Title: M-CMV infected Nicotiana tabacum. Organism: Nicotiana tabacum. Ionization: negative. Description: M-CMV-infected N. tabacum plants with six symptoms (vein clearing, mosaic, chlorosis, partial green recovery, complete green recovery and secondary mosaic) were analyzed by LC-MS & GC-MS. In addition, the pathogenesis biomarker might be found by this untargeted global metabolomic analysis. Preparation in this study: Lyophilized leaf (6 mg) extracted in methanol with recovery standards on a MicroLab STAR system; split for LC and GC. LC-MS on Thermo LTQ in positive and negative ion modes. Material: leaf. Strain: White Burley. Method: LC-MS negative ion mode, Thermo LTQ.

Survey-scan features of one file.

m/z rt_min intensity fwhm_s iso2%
437.4 5.32 1.2e3 5 -
967.8 5.32 8.7e2 3 -
399.7 5.33 3.5e3 3 -
237.2 5.33 2.8e3 4 -
272.5 5.33 2.7e3 3 -
943.4 5.33 1.7e3 5 -
511.5 5.33 1.1e3 5 -
522.7 5.33 9.0e2 6 -
838.6 5.33 8.0e2 3 -
202.1 5.33 7.5e2 9 -
875.1 5.34 6.1e3 1 -
775.3 5.34 4.1e3 4 -
675.3 5.34 3.1e3 5 -
553.5 5.34 2.5e3 4 -
695.5 5.34 1.9e3 4 -
503.4 5.34 1.6e3 4 -
861.1 5.34 1.2e3 4 -
780.9 5.34 1.2e3 6 -
821.5 5.34 1.1e3 3 -
609.0 5.34 8.3e2 5 -
803.4 5.34 7.5e2 3 -
354.8 5.34 5.0e3 5 -
305.3 5.34 4.3e3 3 -
573.4 5.34 3.7e3 7 -
901.8 5.34 1.8e3 6 -
464.5 5.34 1.6e3 2 -
663.8 5.34 1.1e3 3 -
220.3 5.34 1.0e3 5 -
160.4 5.35 3.7e3 4 -
643.5 5.35 2.2e3 2 -
599.5 5.35 1.8e3 4 -
748.0 5.35 1.3e3 3 -
439.7 5.35 1.2e3 8 -
203.1 5.35 1.1e3 6 -
539.6 5.36 2.4e3 4 -
458.9 5.36 2.3e3 3 -
207.2 5.36 2.1e3 4 -
412.5 5.36 2.0e3 3 -
467.0 5.36 1.7e3 4 -
381.4 5.36 1.5e3 5 -
644.0 5.36 4.8e3 2 -
756.7 5.36 4.4e3 2 -
370.6 5.36 2.5e3 3 -
722.9 5.36 2.4e3 4 -
755.7 5.36 2.2e3 3 -
792.8 5.36 2.1e3 2 -
515.5 5.36 1.4e3 9 -
86.0 5.36 1.2e3 7 -
696.6 5.36 1.1e3 4 -
877.3 5.36 1.0e3 3 -
627.6 5.37 5.5e3 4 -
263.3 5.37 3.5e3 3 -
358.3 5.37 2.4e3 4 -
929.4 5.37 2.2e3 5 -
364.7 5.37 1.6e3 7 -
708.7 5.37 1.3e3 3 -
224.2 5.37 1.1e3 6 -
195.2 5.37 9.1e2 4 -
932.5 5.37 7.3e2 2 -
481.5 5.38 6.1e3 2 -
391.5 5.38 3.3e3 1 -
399.2 5.38 3.3e3 6 -
461.4 5.38 1.5e3 2 -
275.3 5.38 1.2e3 2 -
413.1 5.39 4.9e3 5 -
417.4 5.39 2.9e3 2 -
635.6 5.39 2.4e3 2 -
629.6 5.39 2.0e3 3 -
240.2 5.39 1.6e3 3 -
523.6 5.39 1.2e3 5 -
693.5 5.39 8.5e2 3 -
506.7 5.39 5.9e3 8 -
431.3 5.39 5.3e3 4 -
114.1 5.39 5.3e3 109 -
239.3 5.39 4.7e3 3 -
772.9 5.39 3.0e3 3 -
640.9 5.39 2.6e3 5 -
956.8 5.39 2.5e3 4 -
182.2 5.39 1.9e3 6 -
338.4 5.39 1.8e3 7 -
610.2 5.39 1.2e3 6 -
247.3 5.39 1.1e3 4 -
290.4 5.39 9.7e2 4 -
261.2 5.39 7.9e2 3 -
352.3 5.40 5.0e3 2 -
314.3 5.40 3.3e3 4 -
714.6 5.40 3.3e3 6 -
600.5 5.40 3.2e3 2 -
401.4 5.40 2.6e3 4 -
973.0 5.40 2.2e3 3 -
368.5 5.40 2.0e3 7 -
713.5 5.40 1.8e3 7 -
574.4 5.40 1.7e3 7 -
587.5 5.40 1.3e3 3 -
110.2 5.40 8.9e2 5 -
407.3 5.41 6.2e3 5 -
755.4 5.41 3.9e3 3 -
737.6 5.41 3.4e3 4 -
699.6 5.41 2.8e3 5 -
686.8 5.41 1.7e3 5 -
892.6 5.41 1.7e3 5 -
969.6 5.41 1.4e3 3 -
781.6 5.41 1.3e3 7 -
498.4 5.41 1.3e3 5 -
426.6 5.41 9.5e2 3 -
849.5 5.41 8.3e2 3 -
397.4 5.42 5.5e3 3 -
457.0 5.42 4.4e3 3 -
623.0 5.42 4.0e3 3 -
739.8 5.42 1.9e3 7 -
798.4 5.42 1.2e3 4 -
861.5 5.42 1.1e3 3 -
663.0 5.42 4.0e3 2 -
111.2 5.42 3.3e3 5 -
579.6 5.42 2.6e3 2 -
668.6 5.42 2.6e3 6 -
978.3 5.42 1.3e3 5 -
666.7 5.43 3.3e3 8 -
408.1 5.43 3.3e3 4 -
609.2 5.43 2.7e3 3 -
728.2 5.43 2.4e3 2 -
730.8 5.43 1.9e3 4 -
968.5 5.43 1.1e3 8 -
770.7 5.44 6.0e3 2 -
775.7 5.44 5.1e3 6 -
374.6 5.44 4.0e3 7 -
640.1 5.44 2.8e3 3 -
974.5 5.44 2.4e3 3 -
286.4 5.44 2.3e3 3 -
639.5 5.44 2.1e3 5 -
96.3 5.44 2.1e3 2 -
715.6 5.44 2.0e3 3 -
491.3 5.44 1.9e3 12 -
859.7 5.44 1.8e3 4 -
741.7 5.44 1.3e3 4 -
439.5 5.44 1.3e3 6 -
910.6 5.44 5.4e3 8 -
667.7 5.44 4.6e3 8 -
982.3 5.44 4.1e3 6 -
942.4 5.44 3.6e3 8 -
527.5 5.44 3.3e3 4 -
541.6 5.44 3.0e3 4 -
529.5 5.44 2.4e3 5 -
391.1 5.44 2.0e3 3 -
973.4 5.44 2.0e3 4 -
94.1 5.44 1.9e3 15 -
763.8 5.44 1.8e3 5 -
84.9 5.44 1.7e3 7 -
819.9 5.44 1.5e3 2 -
707.8 5.44 1.3e3 7 -
535.5 5.44 1.2e3 6 -
379.5 5.45 5.8e3 3 -
511.5 5.45 3.4e3 2 -
342.5 5.45 2.2e3 4 -
545.6 5.45 1.4e3 6 -
681.6 5.46 5.7e3 4 -
682.6 5.46 4.0e3 3 -
368.6 5.46 2.6e3 5 -
226.4 5.46 2.4e3 5 -
463.6 5.46 2.4e3 7 -
861.7 5.46 2.2e3 3 -
354.5 5.46 1.9e3 6 -
300.6 5.46 1.8e3 4 -
970.9 5.46 1.6e3 5 -
836.8 5.46 1.3e3 9 -
843.8 5.46 1.2e3 3 -
262.4 5.47 5.4e3 3 -
595.5 5.47 5.3e3 4 -
394.0 5.47 4.3e3 5 -
372.3 5.47 3.0e3 4 -
520.6 5.47 2.9e3 4 -
408.5 5.47 2.2e3 3 -
973.6 5.47 1.8e3 9 -
678.7 5.47 1.2e3 4 -
209.2 5.47 1.2e3 4 -
585.6 5.47 1.1e3 5 -
371.3 5.47 4.4e3 3 -
391.6 5.47 4.2e3 4 -
461.6 5.47 3.2e3 3 -
464.6 5.47 3.0e3 4 -
908.9 5.47 2.6e3 4 -
150.2 5.47 2.4e3 4 -
380.6 5.47 2.3e3 3 -
877.7 5.47 1.9e3 4 -
972.5 5.47 1.8e3 7 -
479.5 5.47 1.6e3 6 -
894.7 5.47 1.3e3 4 -
452.9 5.47 1.1e3 4 -
956.7 5.48 6.0e3 3 -
813.6 5.48 5.0e3 7 -
550.7 5.48 3.7e3 7 -
747.0 5.48 2.2e3 4 -
779.7 5.48 2.1e3 12 -
557.5 5.48 1.7e3 3 -
193.2 5.48 1.2e3 3 -
543.6 5.48 1.1e3 2 -
920.7 5.49 5.1e3 3 -
969.7 5.49 3.5e3 4 -
981.4 5.49 3.5e3 9 -
499.6 5.49 3.1e3 3 -
943.5 5.49 2.2e3 4 -
995.2 5.49 2.2e3 6 -
794.5 5.49 1.5e3 3 -
398.4 5.49 1.7e3 3 -
795.6 5.49 1.7e3 3 -
768.8 5.49 1.2e3 4 -
995.9 5.49 1.0e3 6 -
567.8 5.49 9.2e2 4 -
423.4 5.50 4.5e3 5 -
457.5 5.50 3.9e3 3 -
920.5 5.50 3.8e3 3 -
370.7 5.50 3.7e3 3 -
249.3 5.50 3.2e3 7 -
342.5 5.50 3.2e3 4 -
437.5 5.50 2.8e3 12 -
443.1 5.50 2.5e3 5 -
785.8 5.50 2.3e3 3 -
687.8 5.50 2.2e3 9 -
160.3 5.50 2.1e3 6 -
783.6 5.50 2.0e3 4 -
626.8 5.50 1.9e3 3 -
512.8 5.50 1.7e3 3 -
462.7 5.50 1.6e3 10 -
316.5 5.50 1.2e3 2 -
611.3 5.51 2.7e3 4 -
615.4 5.51 2.1e3 4 -
551.7 5.51 2.1e3 11 -
664.0 5.51 1.7e3 6 -
608.4 5.51 1.1e3 3 -
337.5 5.51 5.2e3 2 -
547.2 5.51 2.5e3 5 -
810.8 5.51 2.4e3 12 -
412.4 5.51 1.9e3 8 -
846.7 5.51 1.6e3 2 -
982.5 5.51 1.5e3 4 -
642.8 5.51 1.4e3 6 -
467.6 5.51 1.4e3 3 -
945.3 5.51 1.3e3 4 -
951.5 5.51 1.3e3 7 -
489.0 5.51 1.1e3 3 -
603.5 5.51 1.1e3 5 -
819.6 5.51 1.0e3 3 -
997.1 5.51 1.0e3 4 -
879.7 5.51 8.6e2 3 -
673.8 5.52 4.6e3 5 -
471.6 5.52 3.6e3 4 -
702.8 5.52 2.8e3 3 -
732.5 5.52 2.7e3 4 -
429.3 5.52 2.7e3 6 -
521.6 5.52 2.2e3 3 -
849.6 5.52 1.3e3 9 -
837.9 5.52 1.3e3 7 -
765.7 5.53 5.6e3 3 -
903.5 5.53 4.1e3 4 -
477.5 5.53 3.9e3 3 -
360.5 5.53 3.7e3 9 -
722.6 5.53 3.0e3 9 -
449.6 5.53 2.8e3 2 -
369.4 5.53 2.7e3 9 -
745.9 5.53 2.2e3 4 -
729.8 5.53 2.1e3 11 -
429.6 5.53 1.9e3 4 -
188.2 5.53 1.6e3 13 -
208.3 5.53 1.3e3 3 -
942.6 5.54 6.1e3 4 -
886.8 5.54 5.7e3 4 -
724.7 5.54 4.4e3 12 -
736.6 5.54 4.2e3 5 -
357.6 5.54 4.1e3 5 -
959.5 5.54 3.9e3 3 -
776.5 5.54 3.2e3 5 -
637.7 5.54 3.2e3 8 -
689.8 5.54 2.5e3 11 -
778.6 5.54 1.9e3 9 -
664.6 5.54 1.8e3 2 -
742.8 5.54 1.6e3 6 -
822.7 5.54 1.6e3 3 -
553.6 5.54 1.5e3 4 -
250.3 5.54 1.3e3 2 -
506.6 5.54 6.1e3 4 -
720.8 5.54 4.9e3 6 -
889.4 5.54 4.1e3 12 -
669.4 5.54 4.0e3 2 -
117.0 5.54 3.1e3 11 -
335.5 5.54 2.4e3 3 -
679.7 5.54 1.7e3 5 -
609.5 5.54 1.6e3 8 -
451.5 5.54 1.3e3 6 -
310.5 5.54 1.2e3 2 -
381.4 5.55 6.2e3 2 -
697.6 5.55 6.2e3 3 -
735.7 5.55 4.2e3 10 -
861.3 5.55 3.5e3 6 -
796.7 5.55 2.8e3 9 -
428.8 5.55 2.4e3 6 -
651.9 5.55 2.3e3 3 -
545.3 5.55 1.5e3 4 -
780.7 5.55 1.5e3 5 -
388.5 5.55 1.4e3 3 -
657.9 5.55 1.1e3 4 -
80.9 5.55 9.5e2 3 -
243.3 5.56 4.5e3 3 -
995.5 5.56 1.9e3 5 -
493.5 5.56 1.7e3 9 -
503.3 5.56 1.6e3 8 -
487.3 5.57 4.8e3 3 -
910.1 5.57 3.8e3 2 -
741.8 5.57 2.7e3 3 -
195.1 5.57 1.2e3 4 -
108.0 5.57 9.1e2 3 -
956.5 5.57 4.8e3 9 -
601.2 5.57 4.8e3 2 -
106.0 5.57 4.3e3 4 -
713.5 5.57 4.3e3 4 -
556.9 5.57 4.2e3 3 -
708.9 5.57 3.2e3 5 -
712.6 5.57 3.0e3 8 -
741.0 5.57 3.0e3 2 -
901.4 5.57 2.8e3 6 -
239.2 5.57 2.5e3 3 -
816.0 5.57 2.4e3 5 -
639.5 5.57 2.3e3 4 -
795.6 5.57 1.9e3 4 -
132.1 5.57 1.8e3 11 -
949.3 5.57 1.7e3 3 -
730.8 5.57 1.5e3 4 -
353.3 5.58 4.7e3 3 -
587.3 5.58 4.1e3 3 -
843.0 5.58 3.4e3 3 -
728.2 5.58 2.9e3 3 -
885.5 5.58 2.9e3 3 -
425.5 5.58 2.5e3 5 -
820.8 5.58 2.5e3 5 -
816.6 5.58 2.3e3 4 -
687.9 5.58 2.1e3 3 -
700.7 5.58 1.8e3 4 -
743.8 5.58 1.7e3 7 -
623.9 5.58 1.6e3 4 -
435.4 5.59 3.4e3 2 -
776.8 5.59 2.3e3 5 -
807.3 5.59 2.1e3 3 -
829.5 5.59 2.1e3 3 -
702.6 5.59 1.4e3 3 -
471.4 5.59 3.5e3 3 -
251.2 5.59 1.8e3 4 -
756.8 5.59 1.4e3 4 -
352.5 5.60 6.0e3 3 -
464.4 5.60 3.7e3 7 -
666.6 5.60 2.4e3 4 -
722.9 5.60 2.1e3 3 -
326.4 5.60 1.9e3 3 -
737.9 5.60 1.8e3 6 -
845.7 5.61 4.1e3 10 -
853.5 5.61 2.6e3 8 -
909.4 5.61 2.3e3 5 -
656.7 5.61 1.9e3 6 -
482.6 5.61 1.8e3 6 -
794.8 5.61 1.4e3 5 -
951.5 5.61 1.4e3 3 -
547.6 5.61 1.2e3 3 -
886.5 5.62 4.3e3 5 -
489.4 5.62 4.0e3 3 -
726.9 5.62 2.4e3 3 -
770.9 5.62 2.1e3 5 -
592.2 5.62 1.9e3 2 -
182.2 5.62 1.6e3 17 -
663.8 5.62 1.5e3 4 -
376.4 5.62 1.4e3 3 -
672.8 5.62 1.3e3 4 -
593.2 5.62 1.3e3 4 -
535.5 5.62 3.6e3 6 -
313.4 5.62 3.4e3 3 -
465.6 5.62 2.6e3 14 -
858.1 5.62 2.4e3 4 -
563.7 5.62 2.1e3 9 -
651.9 5.62 2.1e3 3 -
803.7 5.62 1.8e3 2 -
425.5 5.62 1.5e3 3 -
351.0 5.62 1.4e3 3 -
933.0 5.62 1.4e3 3 -
704.5 5.62 1.2e3 5 -
529.4 5.62 1.2e3 2 -
714.8 5.62 1.2e3 2 -
319.6 5.62 8.9e2 4 -
443.4 5.63 5.9e3 3 -
678.4 5.63 4.3e3 2 -
394.7 5.63 1.6e3 3 -
817.0 5.63 1.3e3 4 -
457.5 5.64 3.3e3 2 -
707.6 5.64 3.2e3 5 -
641.5 5.64 2.5e3 3 -
745.6 5.64 2.3e3 3 -
193.1 5.64 2.1e3 10 -
463.4 5.64 2.1e3 3 -
554.6 5.64 1.7e3 14 -
860.5 5.64 1.2e3 4 -
263.4 5.65 6.2e3 2 -
506.8 5.65 5.8e3 6 -
341.5 5.65 3.7e3 2 -
505.4 5.65 3.7e3 7 -
